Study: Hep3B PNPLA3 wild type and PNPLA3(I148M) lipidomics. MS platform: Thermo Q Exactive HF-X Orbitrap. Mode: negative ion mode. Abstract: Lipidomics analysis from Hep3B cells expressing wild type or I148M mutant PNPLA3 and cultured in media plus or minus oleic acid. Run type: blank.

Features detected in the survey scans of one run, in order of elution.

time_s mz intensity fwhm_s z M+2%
1081 581.552 2.3e4 23 - -
1081 663.666 2.2e4 10 - -
1081 608.893 2.2e4 8 - -
1081 250.109 1.7e4 11 - -
1081 499.156 1.3e4 7 - -
1083 577.557 2.4e4 21 - -
1083 239.903 1.7e4 6 - -
1084 229.144 2.9e4 63 - -
1084 591.497 2.9e4 18 - -
1084 404.929 2.4e4 11 - -
1084 462.880 1.7e4 15 - -
1084 243.160 3.1e4 54 - -
1084 336.942 2.7e4 82 - -
1084 215.092 2.5e4 51 - -
1085 549.526 2.8e4 27 - -
1085 330.036 2.4e4 14 - -
1085 257.176 1.9e4 15 - -
1086 692.856 2.9e4 46 - -
1086 326.973 2.4e4 18 - -
1086 302.828 2.4e4 37 - -
1086 226.985 1.8e4 7 - -
1086 605.589 1.8e4 12 - -
1086 488.000 1.6e4 9 - -
1087 568.540 3.1e4 18 - -
1087 563.541 2.6e4 13 - -
1087 530.310 2.2e4 34 - -
1087 356.924 2.0e4 7 - -
1087 260.036 1.7e4 9 - -
1088 233.154 3.1e4 29 - -
1088 210.969 2.4e4 42 - -
1088 369.338 1.9e4 6 - -
1089 587.472 3.2e4 25 - -
1089 204.041 2.5e4 20 - -
1089 221.154 2.1e4 15 - -
1089 695.656 2.0e4 10 - -
1089 827.600 2.0e4 5 - -
1089 615.503 1.9e4 10 - -
1089 469.426 1.9e4 9 - -
1090 624.869 3.7e4 43 - -
1090 816.607 2.8e4 11 - -
1090 578.869 2.7e4 29 - -
1090 295.952 2.5e4 18 - -
1090 508.877 2.2e4 10 - -
1090 651.519 2.0e4 20 - -
1091 647.512 2.1e4 14 - -
1091 760.844 1.8e4 7 - -
1092 497.440 2.4e4 25 - -
1092 457.389 2.3e4 12 - -
1092 1008.901 2.3e4 6 - -
1092 689.464 2.3e4 25 - -
1092 472.917 2.2e4 31 - -
1093 401.083 2.7e4 12 - -
1093 277.145 2.3e4 21 - -
1094 462.323 2.8e4 81 - -
1094 471.404 2.3e4 12 - -
1094 640.596 2.3e4 11 - -
1094 229.108 2.2e4 37 - -
1094 420.906 1.7e4 9 - -
1094 591.573 1.7e4 10 - -
1095 228.963 2.4e4 5 - -
1095 688.957 2.3e4 30 - -
1095 404.929 2.2e4 26 - -
1095 636.639 2.0e4 17 - -
1096 239.903 2.6e4 7 - -
1096 274.088 2.1e4 6 - -
1096 640.843 2.1e4 8 - -
1096 394.892 2.0e4 7 - -
1096 540.905 1.9e4 11 - -
1097 442.894 2.9e4 15 - -
1098 521.494 2.0e4 7 - -
1099 569.515 3.2e4 48 - -
1099 229.144 2.5e4 27 - -
1099 215.005 1.8e4 10 - -
1099 228.994 1.7e4 7 - -
1100 857.573 3.5e4 13 - -
1100 398.372 2.6e4 6 - -
1100 581.552 2.5e4 7 - -
1100 1030.874 2.1e4 6 - -
1100 300.920 1.8e4 6 - -
1100 207.931 1.7e4 6 - -
1101 384.921 2.7e4 38 - -
1101 703.592 2.1e4 10 - -
1101 539.532 2.0e4 9 - -
1101 436.877 1.7e4 5 - -
1101 364.880 3.5e4 34 - -
1101 271.228 2.1e4 7 - -
1102 294.179 3.0e4 61 - -
1102 410.952 1.9e4 8 - -
1102 493.463 1.9e4 12 - -
1102 242.921 1.6e4 12 - -
1103 407.169 2.7e4 48 - -
1103 816.607 2.6e4 10 - -
1103 532.943 2.6e4 7 - -
1103 272.019 1.7e4 25 - -
1103 242.936 1.6e4 9 - -
1104 549.526 2.7e4 27 - -
1104 566.904 2.7e4 24 - -
1105 796.591 3.3e4 21 - -
1105 753.576 2.8e4 24 - -
1105 290.866 2.5e4 23 - -
1105 340.203 2.3e4 11 - -
1105 732.626 1.7e4 6 - -
1105 227.967 1.6e4 10 - -
1106 317.965 2.6e4 46 - -
1106 773.642 2.5e4 18 - -
1106 229.090 2.1e4 34 - -
1106 239.129 2.0e4 14 - -
1106 1002.845 1.9e4 6 - -
1106 228.994 1.9e4 11 - -
1106 379.156 1.7e4 12 - -
1107 563.541 2.4e4 12 - -
1107 326.973 2.4e4 30 - -
1107 295.952 2.2e4 39 - -
1107 398.372 1.8e4 5 - -
1107 396.967 1.4e4 8 - -
1108 619.480 3.4e4 70 - -
1108 430.069 3.2e4 29 - -
1108 1019.839 2.5e4 53 - -
1108 215.005 2.5e4 35 - -
1108 440.889 2.5e4 12 - -
1108 302.832 2.4e4 21 - -
1108 621.477 2.1e4 13 - -
1109 823.624 3.6e4 28 - -
1109 572.925 2.8e4 93 - -
1109 695.656 2.6e4 4 - -
1109 1126.853 2.5e4 11 - -
1109 439.888 1.8e4 10 - -
1109 294.982 2.3e4 41 - -
1109 714.542 2.0e4 6 - -
1110 1013.879 2.8e4 7 - -
1110 599.562 2.5e4 17 - -
1110 553.502 2.3e4 34 - -
1111 257.176 2.1e4 12 - -
1111 508.876 1.8e4 8 - -
1112 761.605 3.3e4 25 - -
1112 724.873 3.0e4 41 - -
1112 560.443 2.1e4 7 - -
1113 229.937 3.2e4 60 - -
1113 640.842 3.2e4 8 - -
1113 539.531 2.3e4 17 - -
1113 212.905 2.1e4 5 - -
1113 233.936 1.8e4 10 - -
1114 330.036 2.3e4 13 - -
1114 435.894 2.1e4 4 - -
1114 493.463 1.6e4 7 - -
1114 567.561 1.6e4 8 - -
1115 299.980 3.2e4 23 - -
1115 457.388 2.7e4 19 - -
1115 302.828 2.3e4 12 - -
1115 216.981 2.3e4 30 - -
1115 231.985 2.0e4 16 - -
1115 239.129 1.9e4 4 - -
1116 243.947 2.5e4 77 - -
1116 412.388 2.3e4 17 - -
1116 209.927 1.8e4 17 - -
1117 525.471 3.4e4 45 - -
1117 659.454 2.7e4 14 - -
1117 317.951 2.3e4 11 - -
1117 340.203 1.8e4 15 - -
1117 638.594 1.7e4 10 - -
1117 1075.884 2.3e4 4 - -
1117 691.555 2.2e4 7 - -
1118 718.575 3.2e4 70 - -
1118 364.880 2.6e4 12 - -
1118 572.853 2.1e4 15 - -
1118 247.820 1.9e4 12 - -
1119 857.572 3.5e4 8 - -
1119 1030.875 1.9e4 6 - -
1119 715.499 1.9e4 9 - -
1120 651.630 3.2e4 34 - -
1120 302.832 2.8e4 8 - -
1120 658.478 2.6e4 11 - -
1120 862.596 2.3e4 13 - -
1120 369.337 2.2e4 23 - -
1120 394.892 1.9e4 9 - -
1121 328.904 2.7e4 45 - -
1121 497.440 2.7e4 12 - -
1121 440.889 2.5e4 16 - -
1121 207.931 2.5e4 13 - -
1121 507.479 2.1e4 11 - -
1121 368.889 2.0e4 8 - -
1121 655.625 2.0e4 12 - -
1122 471.405 2.6e4 10 - -
1122 591.497 2.0e4 11 - -
1123 816.607 3.3e4 33 - -
1123 277.145 2.7e4 26 - -
1123 333.938 2.5e4 28 - -
1123 563.541 2.4e4 12 - -
1123 566.903 2.3e4 30 - -
1123 674.935 1.9e4 8 - -
1124 233.154 1.8e4 12 - -
1124 225.897 1.7e4 7 - -
1125 640.595 3.1e4 6 - -
1125 688.957 2.9e4 7 - -
1125 530.310 2.9e4 15 - -
1125 606.947 2.7e4 19 - -
1125 695.655 2.5e4 6 - -
1125 728.604 2.3e4 14 - -
1125 260.036 1.6e4 12 - -
1125 213.113 1.6e4 9 - -
1125 204.041 1.5e4 12 - -
1125 457.388 3.1e4 13 - -
1125 373.050 3.0e4 12 - -
1125 297.162 2.7e4 116 - -
1125 215.129 2.5e4 50 - -
1125 302.828 2.5e4 5 - -
1125 464.955 2.2e4 28 - -
1125 298.957 2.2e4 17 - -
1125 228.994 1.9e4 21 - -
1126 230.986 3.4e4 38 - -
1126 229.144 2.7e4 6 - -
1126 540.905 2.3e4 20 - -
1126 618.851 1.9e4 10 - -
1126 209.118 1.3e4 6 - -
1127 692.856 2.8e4 84 - -
1127 228.963 2.6e4 51 - -
1127 774.643 2.5e4 18 - -
1127 619.479 2.1e4 7 - -
1128 621.476 2.4e4 21 - -
1129 294.982 2.6e4 37 - -
1129 1008.901 2.2e4 20 - -
1129 387.103 1.7e4 5 - -
1129 224.999 1.7e4 9 - -
1130 273.981 2.6e4 19 - -
1130 685.588 1.7e4 8 - -
1131 722.589 2.9e4 28 - -
1131 229.090 2.7e4 20 - -
1131 210.969 2.4e4 20 - -
1131 243.124 1.6e4 8 - -
1132 650.868 3.6e4 80 - -
1132 532.943 2.6e4 7 - -
1132 689.464 2.6e4 15 - -
1132 300.920 2.1e4 25 - -
1132 527.449 2.0e4 20 - -
1133 201.940 3.1e4 69 - -
1133 816.565 2.7e4 29 - -
1133 285.207 2.4e4 10 - -
1133 271.192 1.9e4 7 - -
1133 239.129 1.7e4 5 - -
1134 493.463 1.9e4 11 - -
1134 328.980 1.9e4 8 - -
1134 568.540 1.7e4 6 - -
1135 647.511 3.6e4 55 - -
1135 857.571 3.1e4 13 - -
1137 796.591 2.8e4 9 - -
1137 230.986 2.8e4 10 - -
1137 488.894 2.4e4 12 - -
1138 672.860 3.2e4 19 - -
1138 299.980 3.0e4 32 - -
1138 577.557 2.9e4 58 - -
1138 274.088 2.6e4 12 - -
1138 301.100 2.0e4 9 - -
1139 313.238 2.8e4 35 - -
1139 384.921 2.6e4 8 - -
1139 435.894 2.2e4 16 - -
1139 330.036 2.1e4 12 - -
1139 567.562 1.8e4 12 - -
1140 1035.834 3.6e4 4 - -
1140 439.889 2.3e4 43 - -
1140 440.889 2.2e4 9 - -
1140 462.323 2.2e4 7 - -
1140 272.020 2.1e4 11 - -
1140 257.176 1.8e4 7 - -
1140 555.479 1.5e4 12 - -
1141 968.847 2.8e4 4 - -
1141 732.625 2.7e4 15 - -
1141 373.050 2.6e4 14 - -
1141 299.259 2.0e4 13 - -
1141 643.459 1.5e4 5 - -
1141 383.353 3.1e4 69 - -
1141 317.965 2.3e4 16 - -
1141 595.593 2.1e4 5 - -
1142 691.554 2.7e4 12 - -
1142 401.926 1.7e4 14 - -
1143 410.952 2.3e4 6 - -
1143 204.041 2.2e4 28 - -
1144 369.337 2.6e4 13 - -
1144 225.897 1.7e4 11 - -
1145 216.981 3.2e4 8 - -
1145 226.985 2.6e4 57 - -
1145 248.891 2.4e4 9 - -
1145 633.619 2.3e4 5 - -
1145 675.543 2.2e4 7 - -
1145 498.916 1.9e4 16 - -
1146 627.594 3.3e4 43 - -
1146 679.661 2.7e4 13 - -
1146 401.082 2.4e4 9 - -
1147 245.984 2.7e4 13 - -
1147 703.591 2.4e4 17 - -
1147 862.595 2.1e4 11 - -
1148 1019.839 3.0e4 12 - -
1148 297.162 2.8e4 56 - -
1148 514.455 2.2e4 8 - -
1149 210.916 2.5e4 89 - -
1149 247.820 1.8e4 4 - -
1149 488.893 2.1e4 9 - -
1150 795.635 3.4e4 22 - -
1150 277.145 2.8e4 13 - -
1150 691.554 2.2e4 6 - -
1150 686.509 2.1e4 12 - -
1151 242.498 3.5e4 15 - -
1151 1018.841 3.3e4 26 - -
1151 655.624 2.7e4 7 - -
1151 549.526 1.5e4 7 - -
1152 230.986 3.5e4 9 - -
1152 369.338 2.6e4 12 - -
1152 535.510 2.5e4 4 - -
1152 674.935 2.3e4 16 - -
1152 701.615 2.2e4 7 - -
1152 728.603 2.0e4 12 - -
1153 260.993 2.4e4 10 - -
1153 243.124 2.3e4 20 - -
1153 527.448 2.0e4 10 - -
1153 317.006 1.6e4 4 - -
1154 591.573 3.1e4 10 - -
1154 608.893 2.7e4 8 - -
1154 688.957 2.5e4 25 - -
1154 215.092 2.4e4 36 - -
1154 563.541 2.4e4 8 - -
1154 857.572 2.3e4 8 - -
1155 510.881 3.3e4 61 - -
1155 782.612 3.0e4 36 - -
1155 597.546 2.9e4 10 - -
1155 609.583 2.5e4 9 - -
1155 619.527 1.9e4 6 - -
1157 212.999 2.7e4 4 - -
1157 469.426 2.6e4 10 - -
1157 317.965 2.4e4 11 - -
1157 302.834 2.1e4 4 - -
1157 404.929 2.0e4 12 - -
1157 215.005 1.9e4 6 - -
1157 572.925 3.4e4 12 - -
1157 816.607 2.9e4 16 - -
1157 732.625 2.4e4 9 - -
1158 705.713 3.1e4 16 - -
1158 435.894 3.1e4 33 - -
1158 664.670 2.9e4 12 - -
1158 1008.900 2.7e4 13 - -
1158 542.487 2.5e4 7 - -
1158 1019.838 2.3e4 5 - -
1158 285.207 1.9e4 5 - -
1159 773.642 3.5e4 58 - -
1159 615.503 3.0e4 12 - -
1159 758.650 2.7e4 4 - -
1159 796.590 2.5e4 6 - -
1159 379.156 2.1e4 8 - -
1159 570.517 1.6e4 12 - -
1159 225.007 1.6e4 9 - -
1160 229.144 3.6e4 19 - -
1160 624.602 2.4e4 4 - -
1160 530.310 2.3e4 15 - -
1160 290.866 2.1e4 15 - -
1160 575.435 2.1e4 4 - -
1160 230.904 1.7e4 9 - -
1161 249.031 3.4e4 85 - -
1161 333.938 3.3e4 63 - -
1161 567.563 2.8e4 20 - -
1161 398.372 2.7e4 21 - -
1161 1143.848 1.8e4 7 - -
1161 228.963 1.8e4 9 - -
1162 239.903 3.0e4 14 - -
1162 298.957 2.0e4 19 - -
1162 231.985 2.0e4 11 - -
1162 595.594 2.0e4 9 - -
1163 410.952 2.7e4 29 - -
1163 248.980 2.3e4 5 - -
1164 605.588 3.5e4 40 - -
1164 226.985 2.8e4 22 - -
1164 274.088 2.7e4 20 - -
1164 633.619 2.5e4 27 - -
1165 691.555 2.8e4 12 - -
1165 336.942 2.3e4 12 - -
1165 529.472 2.1e4 8 - -
1165 658.477 2.5e4 6 - -
1166 248.885 2.5e4 9 - -
1166 373.050 2.1e4 11 - -
1167 272.020 2.3e4 14 - -
1168 230.986 2.6e4 11 - -
1168 294.982 2.4e4 7 - -
1168 488.893 2.2e4 7 - -
1169 362.875 3.0e4 38 - -
1169 295.952 2.6e4 69 - -
1169 260.035 2.1e4 9 - -
1169 330.036 2.1e4 9 - -
1170 577.556 3.3e4 7 - -
1170 493.463 2.5e4 13 - -
1170 257.176 2.4e4 9 - -
1170 239.129 2.3e4 9 - -
1171 1661.368 2.7e4 4 - -
1171 527.448 2.3e4 8 - -
1171 857.571 2.2e4 9 - -
1171 792.862 2.1e4 10 - -
1171 401.082 2.0e4 9 - -
1171 229.090 2.0e4 10 - -
1171 317.951 1.9e4 13 - -
1172 369.338 3.4e4 12 - -
1172 299.259 3.2e4 4 - -
1172 976.912 3.0e4 4 - -
1172 404.929 2.9e4 18 - -
1172 340.203 2.9e4 20 - -
